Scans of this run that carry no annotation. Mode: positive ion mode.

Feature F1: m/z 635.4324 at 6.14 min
MZ: 139.077,222.186,227.105,243.951,245.308,249.183,285.002,298.948,327.076,357.153,358.132,371.003,371.159,371.202,372.841,373.157,379.857,399.846,403.033,419.178,427.767,434.242,488.961,500.787,503.057,505.668,522.208,533.039,545.295,565.141,602.337,632.392,632.743,633.193,633.434,635.433
intensity: 8,8,6,9,3,6,9,10,3,6,8,6,5,4,6,9,6,6,4,12,5,5,6,7,3,5,6,6,9,9,3,7,5,4,6,100

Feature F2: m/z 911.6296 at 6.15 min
MZ: 158.968,169.084,220.055,329.745,356.916,371.161,371.264,405.879,416.842,468.181,478.848,484.264,530.129,536.196,563.373,565.132,568.738,572.899,580.489,611.708,626.136,641.837,650.077,669.077,683.091,694.289,705.309,717.758,718.009,758.954,813.243,851.315,869.001,871.732,909.260,911.624
intensity: 51,47,43,37,50,28,46,22,48,46,24,43,35,35,20,24,32,31,22,29,22,30,34,25,34,21,30,26,38,21,27,29,27,22,33,100

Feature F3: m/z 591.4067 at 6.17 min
MZ: 103.036,145.965,219.102,221.214,228.129,233.070,285.977,295.814,323.222,357.134,365.130,365.903,369.253,371.162,372.161,385.182,397.296,404.849,419.203,480.186,482.771,490.459,513.557,514.532,520.418,545.378,547.952,548.171,562.948,565.420,576.334,582.394,587.453,591.409
intensity: 15,13,12,18,12,16,19,18,9,9,7,4,4,22,12,5,9,4,10,9,14,12,11,14,14,12,14,7,16,9,10,10,13,100

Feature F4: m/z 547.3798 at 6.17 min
MZ: 102.085,165.944,173.051,220.956,264.087,301.355,305.157,343.217,357.149,365.138,366.154,371.159,389.310,396.998,413.100,424.230,425.789,429.931,482.002,483.161,484.303,497.151,505.166,517.190,525.963,532.653,536.906,541.578,542.626,543.734,547.382
intensity: 8,10,4,6,8,5,6,6,6,6,5,8,7,6,6,7,3,7,9,8,7,6,4,6,7,6,6,3,5,11,100

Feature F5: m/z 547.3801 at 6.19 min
MZ: 115.961,117.958,133.966,145.115,148.928,207.964,247.946,276.018,294.303,307.090,316.069,331.983,337.065,340.931,342.881,353.192,357.142,365.149,371.160,381.947,393.208,401.185,411.100,419.178,432.920,451.959,457.762,466.180,474.125,481.133,504.849,523.114,545.811,547.380
intensity: 19,10,9,11,12,7,13,11,10,6,10,7,11,6,11,12,9,15,6,8,9,13,8,7,9,9,8,7,6,7,8,7,11,100

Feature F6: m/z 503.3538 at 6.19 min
MZ: 168.061,183.012,193.019,204.118,224.917,236.015,251.005,255.051,267.078,267.826,273.962,282.006,291.962,303.002,304.955,321.874,323.687,325.046,354.098,354.930,357.146,364.780,365.161,371.151,379.113,380.218,385.151,395.227,397.089,407.942,429.737,435.159,440.155,481.360,491.235,503.355
intensity: 8,6,8,6,6,11,6,8,8,10,6,8,7,7,7,13,10,10,7,8,7,8,8,11,6,6,6,9,9,8,9,9,9,7,8,100

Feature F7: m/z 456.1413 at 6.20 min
MZ: 213.994,274.892,371.157,372.162,372.186,401.181
intensity: 37,26,100,37,53,41

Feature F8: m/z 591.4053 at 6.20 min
MZ: 250.173,275.064,280.164,307.802,327.141,371.150,385.155,387.150,423.177,432.150,448.306,482.933,483.909,515.097,521.204,548.096,563.165,589.385,589.433,591.411
intensity: 50,28,42,20,45,77,34,47,10,27,32,11,26,39,35,23,36,38,28,100

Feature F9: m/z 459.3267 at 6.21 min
MZ: 107.973,142.081,185.961,192.140,220.075,224.002,240.963,248.865,251.822,288.003,299.034,313.150,313.344,328.157,331.135,353.170,369.295,372.169,373.145,391.151,394.331,411.274,437.387,451.929,453.208,457.353,459.329
intensity: 8,8,3,9,9,2,7,6,7,12,3,7,7,10,8,8,5,7,8,7,8,8,10,5,11,4,100

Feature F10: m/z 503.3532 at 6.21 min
MZ: 203.053,224.906,232.081,234.928,235.080,236.000,244.950,264.065,274.021,288.970,292.776,305.067,327.044,341.056,365.134,366.085,370.455,371.003,371.161,391.005,401.178,405.097,415.170,416.188,419.182,421.239,436.809,437.196,440.130,442.196,451.202,458.776,460.154,460.209,501.211,503.354
intensity: 10,11,8,6,8,7,10,14,10,6,12,10,7,9,8,6,10,9,21,10,11,10,11,7,12,7,6,10,8,7,9,10,6,8,8,100

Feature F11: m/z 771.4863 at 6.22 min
MZ: 136.008,226.955,235.932,283.019,301.165,303.133,327.926,341.239,355.219,365.362,371.151,378.838,401.025,408.284,419.227,429.102,429.135,457.855,460.282,529.058,565.118,565.156,565.932,580.062,614.162,617.229,618.391,648.110,649.119,669.035,683.621,685.345,685.397,686.398,755.991,771.478
intensity: 29,20,15,7,21,14,13,5,18,13,30,13,22,9,16,23,14,12,21,15,15,20,17,15,19,10,17,20,17,7,14,8,26,14,8,100

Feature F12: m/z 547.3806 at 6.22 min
MZ: 108.143,131.015,135.002,179.070,202.758,213.049,253.005,269.918,313.196,323.025,323.068,324.917,337.233,344.021,371.175,411.088,411.314,420.161,462.989,488.319,514.383,547.379
intensity: 58,17,45,44,10,49,44,42,26,8,27,39,38,28,31,36,39,30,29,24,12,100

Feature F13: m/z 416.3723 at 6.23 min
MZ: 116.059,128.088,128.889,149.132,160.122,167.945,168.792,173.135,210.125,231.000,233.143,241.953,251.081,258.105,259.181,296.205,297.268,311.303,312.889,316.222,357.149,373.182,389.197,391.135,400.265,406.023
intensity: 62,72,78,90,88,76,9,72,45,53,100,88,67,62,60,45,33,28,40,72,52,76,53,59,69,47

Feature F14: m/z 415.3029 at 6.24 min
MZ: 105.015,128.061,133.099,136.124,202.184,203.121,221.069,244.931,249.098,269.229,276.958,311.289,328.788,340.369,341.386,357.140,365.149,371.163,395.896,413.270,415.305
intensity: 11,16,14,17,2,9,10,5,17,2,9,9,13,21,15,12,10,9,13,8,100

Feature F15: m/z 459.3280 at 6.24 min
MZ: 179.112,191.173,220.811,221.904,229.131,240.053,271.149,280.941,332.200,337.167,353.765,392.269,395.223,400.169,400.814,450.023,453.420,456.817,459.330
intensity: 12,13,7,15,6,14,9,14,16,15,6,20,18,12,3,11,5,7,100

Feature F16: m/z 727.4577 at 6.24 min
MZ: 169.022,193.054,221.981,234.873,243.122,245.137,257.128,259.114,287.148,303.147,306.110,307.292,326.943,331.171,336.137,347.173,357.180,365.164,371.152,372.158,419.185,435.229,463.258,468.844,517.113,519.810,523.118,534.280,543.127,601.336,663.272,713.510,723.481,724.386,724.530,727.461
intensity: 15,13,19,22,35,21,15,28,15,15,17,15,14,28,17,14,15,15,52,16,18,16,19,18,15,16,18,19,19,13,15,17,14,16,29,100

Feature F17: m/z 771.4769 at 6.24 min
MZ: 107.967,199.085,215.102,240.096,250.170,311.967,321.135,331.171,371.167,373.153,386.960,410.870,419.162,438.020,448.496,463.228,499.154,517.435,531.111,536.823,567.163,599.127,625.002,652.134,652.434,652.475,696.352,700.454,706.372,728.409,733.322,769.526,771.487
intensity: 25,25,21,21,29,12,13,17,41,8,3,7,15,21,23,4,16,17,18,18,16,18,14,16,26,7,24,19,12,12,16,13,100

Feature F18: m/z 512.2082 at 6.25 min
MZ: 158.958,187.127,216.860,217.086,227.201,241.907,252.989,265.983,276.117,277.114,287.079,294.126,297.000,326.867,371.162,381.224,401.161,428.158,441.104
intensity: 58,55,67,27,100,81,70,39,58,45,63,64,50,67,52,58,63,52,47

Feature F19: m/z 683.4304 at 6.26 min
MZ: 110.034,135.005,174.936,183.098,199.088,204.989,215.143,249.966,258.054,270.789,285.879,287.150,295.110,299.682,303.147,303.279,357.147,371.149,407.179,430.108,454.845,473.857,535.146,549.491,558.292,568.197,597.323,613.323,671.855,676.516,679.491,680.280,680.458,681.376,681.484,683.438
intensity: 8,7,5,5,5,7,4,7,7,6,4,6,5,4,7,5,7,5,6,5,4,5,6,6,6,6,6,7,4,5,6,6,9,5,10,100

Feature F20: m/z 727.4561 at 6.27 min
MZ: 132.097,158.970,164.841,215.082,218.081,230.930,259.957,282.073,287.150,301.127,301.151,302.140,332.200,357.146,360.864,371.157,385.194,398.773,398.872,401.186,413.258,419.195,428.187,435.205,441.159,474.993,503.205,554.161,561.924,600.195,638.061,661.326,672.556,680.430,720.956,727.451
intensity: 29,25,18,31,26,23,19,25,38,21,15,23,21,23,22,33,29,18,16,35,26,23,21,18,26,18,22,24,22,15,20,20,21,23,15,100

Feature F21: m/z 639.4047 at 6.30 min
MZ: 129.992,143.106,214.119,233.125,235.062,235.132,241.099,245.090,249.167,271.277,273.146,275.146,287.153,297.068,301.132,305.835,350.959,357.857,363.280,365.145,372.173,376.196,379.191,390.025,462.783,524.075,539.288,542.130,553.291,565.108,568.116,574.357,588.438,590.835,636.327,639.407
intensity: 12,11,11,12,13,10,17,13,17,12,13,13,13,10,11,9,13,11,12,15,9,8,10,11,9,13,13,9,11,13,10,11,8,10,9,100

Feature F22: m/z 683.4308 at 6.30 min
MZ: 127.036,132.991,156.947,161.068,184.980,222.996,265.963,271.162,279.059,287.139,299.196,312.935,315.182,335.130,340.864,345.177,369.253,371.154,372.160,387.863,401.162,402.222,405.169,411.161,419.221,464.257,473.237,474.528,530.867,578.975,596.193,598.372,619.391,628.374,661.320,683.435
intensity: 36,28,33,36,25,30,23,25,27,21,34,33,26,23,27,30,26,92,30,21,28,27,26,25,25,23,25,27,29,31,33,26,23,23,29,100

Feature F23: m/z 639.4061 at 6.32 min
MZ: 133.984,135.004,136.005,155.072,171.062,188.062,215.093,238.895,250.176,265.856,276.183,284.271,288.163,288.923,301.130,302.143,311.282,322.982,363.212,366.946,371.162,398.450,413.160,456.370,513.246,553.317,554.306,557.041,580.417,589.809,636.352,636.392,636.432,637.417,637.487,639.408
intensity: 19,17,16,20,15,13,17,18,16,19,13,17,11,10,15,8,13,13,11,12,25,14,15,12,14,14,15,11,13,15,29,16,17,12,11,100

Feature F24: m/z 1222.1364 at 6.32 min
MZ: 148.077,162.889,187.059,206.008,245.074,294.115,297.209,300.843,301.142,302.148,303.133,304.031,325.864,329.221,331.265,373.176,419.198,463.931,551.101,559.261,566.106,584.331,643.633,649.088,719.358,726.116,748.980,796.365,867.945,881.242,916.349,944.004,974.312,985.258,991.246,1036.767
intensity: 14,17,10,12,14,22,20,18,100,46,10,10,12,11,16,15,21,10,12,16,19,13,17,18,18,12,17,11,16,12,13,10,12,16,18,14

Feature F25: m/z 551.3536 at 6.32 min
MZ: 95.008,111.041,117.957,140.079,185.945,215.081,223.064,230.114,250.926,259.928,270.213,282.283,285.930,287.132,303.147,320.925,338.114,357.145,365.149,397.176,410.829,411.249,418.823,419.174,425.222,426.833,465.249,466.242,479.261,484.771,491.314,505.287,510.288,541.286,549.803,551.357
intensity: 10,11,8,10,10,7,6,7,7,7,7,6,6,8,6,7,7,8,7,10,10,7,10,8,7,9,8,8,9,6,9,8,8,8,10,100

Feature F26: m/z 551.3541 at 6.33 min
MZ: 95.082,115.966,117.960,127.034,141.065,142.053,144.036,156.072,171.063,182.995,185.956,186.093,197.972,199.096,216.084,251.147,288.147,291.897,311.282,321.942,326.224,337.152,341.074,353.971,399.011,417.745,425.214,441.208,450.775,465.243,465.291,487.857,509.209,548.329,549.350,551.355
intensity: 8,5,6,6,5,7,6,6,7,6,5,6,5,6,5,8,10,5,5,6,6,5,5,7,7,5,7,5,5,18,6,5,7,5,7,100

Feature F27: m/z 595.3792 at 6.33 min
MZ: 127.036,155.067,183.106,185.083,199.090,201.107,214.122,215.102,243.115,246.891,257.131,271.143,272.143,297.151,298.126,301.673,327.238,346.743,365.138,366.904,371.168,372.181,373.154,375.197,398.912,423.185,488.319,509.264,510.274,519.782,537.325,552.134,561.075,584.996,592.437,595.380
intensity: 6,12,11,10,10,6,12,8,9,9,12,12,8,9,9,9,8,10,8,8,12,9,9,7,8,10,9,13,9,8,7,7,7,9,9,100

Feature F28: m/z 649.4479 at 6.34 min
MZ: 107.046,133.085,156.008,226.958,256.225,272.965,281.882,302.191,306.229,312.819,312.872,314.172,322.035,356.206,365.126,365.164,371.173,436.784,437.204,482.688,494.204,503.365,504.335,512.088,519.782,524.526,603.397,603.446,609.264,641.056,641.338,649.450
intensity: 8,12,6,8,6,6,6,4,12,8,6,8,9,5,6,6,18,9,9,9,5,7,2,7,7,4,8,7,7,5,3,100

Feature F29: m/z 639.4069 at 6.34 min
MZ: 158.963,216.918,226.952,247.912,256.292,265.036,288.936,301.125,311.110,336.265,349.190,359.217,364.153,365.130,385.194,392.853,397.155,412.894,434.362,439.154,439.450,463.044,468.784,468.814,487.145,503.128,516.172,544.161,554.292,566.737,617.065,618.772,633.314,636.378,636.875,639.398
intensity: 37,34,39,40,25,29,25,33,25,19,33,34,27,46,32,33,28,32,28,32,54,27,26,32,36,31,27,32,25,20,38,25,27,27,44,100

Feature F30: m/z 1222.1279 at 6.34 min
MZ: 132.989,133.984,140.838,150.047,208.136,226.943,280.314,298.883,301.136,302.145,310.121,311.012,323.182,338.085,425.169,431.120,439.237,522.818,551.779,559.228,599.122,635.258,672.086,779.872,792.019,799.087,811.036,857.919,874.255,943.962,944.959,965.053,988.253,1022.609,1096.585,1110.131
intensity: 12,13,9,10,20,16,17,15,100,15,9,11,16,10,12,9,11,17,15,15,11,13,12,17,19,9,13,16,10,13,12,13,10,9,9,13

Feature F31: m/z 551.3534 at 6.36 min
MZ: 111.039,115.966,117.958,129.987,139.844,148.928,155.963,206.165,214.965,216.099,233.070,246.804,259.123,270.134,271.154,271.828,284.851,292.898,298.353,303.140,308.952,318.171,365.807,422.097,443.201,465.242,466.253,467.251,470.017,473.748,477.025,506.250,507.329,513.481,549.183,551.356
intensity: 11,17,15,11,12,12,12,9,10,14,8,8,11,8,16,12,9,9,8,10,13,10,9,10,10,20,9,11,10,12,12,9,10,12,10,100

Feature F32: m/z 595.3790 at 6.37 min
MZ: 158.955,171.057,175.036,195.106,201.098,213.058,226.961,236.964,243.119,265.928,280.911,301.130,303.147,371.168,377.174,388.373,499.992,513.318,523.292,523.811,529.910,591.421,592.971,593.392,593.480,595.377
intensity: 44,24,39,14,43,26,46,40,46,31,59,12,40,35,29,51,24,45,43,40,21,25,34,46,12,100

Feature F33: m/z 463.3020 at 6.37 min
MZ: 111.043,127.045,133.057,133.982,141.002,141.054,163.113,176.974,199.088,217.115,250.044,252.951,268.074,273.008,277.005,277.028,277.983,282.287,286.897,294.993,304.952,315.189,337.160,355.061,365.043,365.155,373.287,373.984,377.198,385.288,388.843,406.220,419.182,420.173,442.803,463.305
intensity: 23,20,17,20,14,21,19,22,13,18,17,10,19,16,14,8,9,15,12,21,7,8,8,15,10,16,7,22,9,7,18,13,18,17,17,100

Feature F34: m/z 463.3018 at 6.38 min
MZ: 127.036,129.016,143.003,156.068,188.997,199.089,213.939,223.969,230.135,241.000,244.125,246.232,258.989,262.128,302.143,325.225,337.053,337.161,338.165,347.240,359.259,360.724,363.178,377.191,383.159,385.292,386.288,395.160,397.188,419.183,435.134,440.147,448.837,460.862,461.320,463.303
intensity: 7,9,6,6,5,10,13,10,1,8,10,8,9,6,6,9,6,23,8,8,7,7,9,8,14,20,9,9,8,9,8,9,4,7,8,100

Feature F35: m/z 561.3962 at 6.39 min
MZ: 140.902,163.110,177.014,220.926,228.932,236.204,252.907,265.107,272.836,304.962,313.869,333.188,349.171,349.912,356.886,368.309,371.168,372.234,388.200,393.074,401.265,402.238,428.661,447.257,465.265,473.497,526.812,537.312,556.408,559.379,559.511,559.802,561.398
intensity: 11,11,13,14,12,11,7,10,11,10,9,8,5,9,12,8,10,10,14,11,6,5,11,12,14,6,17,10,6,10,6,8,100

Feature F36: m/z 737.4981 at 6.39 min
MZ: 146.926,163.907,185.047,234.885,245.155,254.213,266.174,325.153,347.069,371.168,372.184,387.142,428.966,432.849,439.175,495.089,499.879,522.213,560.476,562.896,574.720,583.139,592.510,600.677,605.139,619.411,629.732,635.098,676.619,697.029,722.282,725.291,733.639,735.438,735.539,737.503
intensity: 14,11,8,10,9,8,11,7,9,15,24,7,9,7,6,8,9,8,7,12,9,9,10,8,9,9,8,7,6,7,9,9,10,9,9,100

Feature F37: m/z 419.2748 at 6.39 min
MZ: 146.982,156.078,167.955,186.116,247.906,261.834,267.872,274.203,288.182,293.143,298.284,333.170,334.173,367.137,374.449,378.942,387.232,403.137,411.475,416.180,419.277
intensity: 23,21,15,29,17,4,16,3,3,20,10,17,17,16,24,12,16,24,15,19,100

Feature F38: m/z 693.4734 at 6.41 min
MZ: 221.000,307.809,320.861,329.196,345.199,350.158,371.159,371.172,372.169,376.042,376.076,383.882,388.129,388.910,406.697,435.856,447.215,463.194,474.923,487.216,500.480,508.267,509.196,546.736,554.161,555.094,564.105,587.612,614.709,616.492,616.670,636.804,658.395,662.119,687.065,693.476
intensity: 5,8,7,7,7,8,13,7,8,10,6,8,5,9,5,5,6,6,6,14,8,7,6,7,5,10,5,8,7,7,6,6,6,10,7,100

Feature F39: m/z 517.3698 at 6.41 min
MZ: 163.940,195.081,198.959,267.052,269.892,277.220,357.134,371.839,397.188,399.142,429.283,437.195,500.079,501.108,506.200,508.060,513.787,514.306,517.366
intensity: 4,10,11,11,8,8,10,2,13,8,7,7,1,4,3,6,4,8,100

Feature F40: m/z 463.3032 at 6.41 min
MZ: 145.050,149.023,151.073,160.086,165.833,190.022,195.048,209.966,216.119,217.147,218.978,225.037,236.979,261.107,267.133,267.172,269.977,276.114,284.978,307.013,312.031,313.851,337.145,338.169,365.141,381.189,383.150,385.311,393.401,401.162,414.165,419.185,420.183,437.200,458.162,463.300
intensity: 10,27,19,24,12,12,21,18,13,15,29,25,29,15,12,27,23,18,21,20,18,23,19,17,21,27,17,14,13,23,18,52,19,15,15,100

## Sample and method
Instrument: maXis
Preparation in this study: Compounds diluted from 10 mM DMSO stock to 10 µM in methanol; Kinetex C18 column, 7 min water-acetonitrile gradient with 0.1% formic acid; maXis qTOF, positive ESI, data-dependent MS/MS.
Run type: standard
Material: natural product library compound MLS001075531
Method: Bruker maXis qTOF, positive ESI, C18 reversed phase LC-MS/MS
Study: NIH Natural Products Library
